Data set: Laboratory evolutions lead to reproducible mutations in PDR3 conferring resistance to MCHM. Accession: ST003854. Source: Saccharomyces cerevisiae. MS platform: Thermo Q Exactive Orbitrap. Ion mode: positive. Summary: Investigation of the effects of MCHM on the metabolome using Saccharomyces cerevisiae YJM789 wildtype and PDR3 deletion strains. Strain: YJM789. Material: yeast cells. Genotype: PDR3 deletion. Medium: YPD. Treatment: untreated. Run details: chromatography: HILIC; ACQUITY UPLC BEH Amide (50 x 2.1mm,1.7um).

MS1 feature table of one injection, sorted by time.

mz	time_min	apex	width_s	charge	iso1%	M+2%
434.196	2.42	9.3e5	3	2	46	-
235.671	2.42	7.4e5	5	2	24	-
243.091	2.42	6.9e5	3	-	-	-
342.156	2.42	6.0e5	3	-	-	-
197.092	2.42	5.8e5	3	-	-	-
558.253	2.42	5.2e5	3	-	-	-
191.626	2.42	4.7e5	6	-	-	-
586.272	2.42	4.4e5	3	-	-	-
127.039	2.42	2.8e5	13	-	-	-
196.017	2.42	2.8e5	27	-	-	-
138.495	2.42	1.6e5	22	-	-	-
233.145	2.42	1.5e5	3	-	-	-
220.137	2.42	1.3e5	6	-	-	-
342.214	2.42	1.1e5	3	-	-	-
247.140	2.43	1.5e6	4	-	-	-
168.082	2.43	7.3e5	3	-	-	-
170.064	2.43	6.7e5	4	-	-	-
505.731	2.43	6.6e5	3	2	53	-
229.658	2.43	6.1e5	4	-	-	-
152.071	2.43	5.8e5	3	-	-	-
173.202	2.43	5.6e5	8	-	-	-
201.148	2.43	5.6e5	4	-	-	-
61.041	2.43	5.3e5	3	-	-	-
335.156	2.43	4.5e5	3	-	-	-
373.281	2.43	4.4e5	3	-	-	-
243.027	2.43	3.9e5	31	-	-	-
204.137	2.43	3.3e5	3	-	-	-
224.988	2.43	3.0e5	5	-	-	-
171.582	2.43	2.8e5	4	-	-	-
225.016	2.43	2.8e5	11	-	-	-
280.131	2.43	2.7e5	3	-	-	-
234.957	2.43	2.5e5	23	-	-	-
602.242	2.43	2.3e5	6	-	-	-
171.993	2.43	2.1e5	21	-	-	-
232.647	2.43	1.8e5	3	-	-	-
182.962	2.43	1.8e5	6	-	-	-
221.994	2.43	1.7e5	6	-	-	-
178.071	2.43	1.4e5	14	-	-	-
143.040	2.43	1.3e5	6	-	-	-
165.983	2.43	1.2e5	9	-	-	-
85.029	2.43	1.1e5	6	-	-	-
160.061	2.43	9.4e4	12	-	-	-
447.184	2.44	2.4e6	3	-	-	-
182.093	2.44	2.0e6	3	-	-	-
279.128	2.44	1.6e6	3	2	22	-
170.093	2.44	9.8e5	4	-	-	-
215.655	2.44	8.6e5	4	-	-	-
374.689	2.44	7.4e5	2	-	-	-
203.140	2.44	5.7e5	2	-	-	-
239.114	2.44	3.9e5	2	-	-	-
242.666	2.44	3.9e5	3	-	-	-
359.193	2.44	2.2e5	4	-	-	-
264.181	2.44	2.1e5	3	-	-	-
189.135	2.46	1.7e6	3	-	-	-
228.663	2.46	1.7e6	3	-	-	-
132.555	2.46	1.6e6	3	-	-	-
436.691	2.46	1.6e6	3	2	43	-
88.076	2.46	1.6e6	4	-	-	-
194.140	2.46	1.5e6	3	-	-	-
112.041	2.46	1.5e6	3	-	-	-
95.084	2.46	1.4e6	5	-	-	-
70.066	2.46	1.4e6	3	-	-	-
72.081	2.46	1.2e6	14	-	-	-
110.522	2.46	1.1e6	36	-	-	-
252.133	2.46	1.0e6	6	-	-	-
184.619	2.46	9.7e5	2	-	-	-
65.074	2.46	9.4e5	2	-	-	-
258.661	2.46	7.5e5	3	-	-	-
251.665	2.46	7.3e5	3	-	-	-
108.590	2.46	6.8e5	2	-	-	-
334.180	2.46	6.2e5	3	-	-	-
259.140	2.46	5.9e5	4	-	-	-
140.068	2.46	4.9e5	3	-	-	-
205.119	2.46	3.0e5	4	-	-	-
204.124	2.46	2.6e5	4	-	-	-
270.158	2.46	1.9e5	4	-	-	-
180.990	2.46	1.7e5	28	-	-	-
123.079	2.47	2.2e6	3	-	-	-
208.647	2.47	2.1e6	4	-	-	-
84.081	2.47	2.0e6	4	-	-	-
244.658	2.47	1.7e6	3	-	-	-
193.132	2.47	1.7e6	2	-	-	-
294.181	2.47	1.4e6	4	-	-	-
81.045	2.47	1.4e6	5	-	-	-
347.168	2.47	1.1e6	4	-	-	-
230.661	2.47	1.1e6	3	-	-	-
120.081	2.47	1.0e6	4	-	-	-
161.597	2.47	1.0e6	2	-	-	-
168.108	2.47	9.7e5	3	-	-	-
257.174	2.47	9.4e5	3	-	-	-
461.717	2.47	9.3e5	3	2	62	-
237.650	2.47	9.0e5	4	-	-	-
112.022	2.47	7.7e5	2	-	-	-
222.650	2.47	7.2e5	2	-	-	-
241.658	2.47	6.9e5	3	-	-	-
359.266	2.47	6.8e5	3	-	-	-
145.577	2.47	6.6e5	4	-	-	-
251.653	2.47	6.4e5	5	-	-	-
261.650	2.47	5.0e5	3	-	-	-
273.168	2.47	4.9e5	6	-	-	-
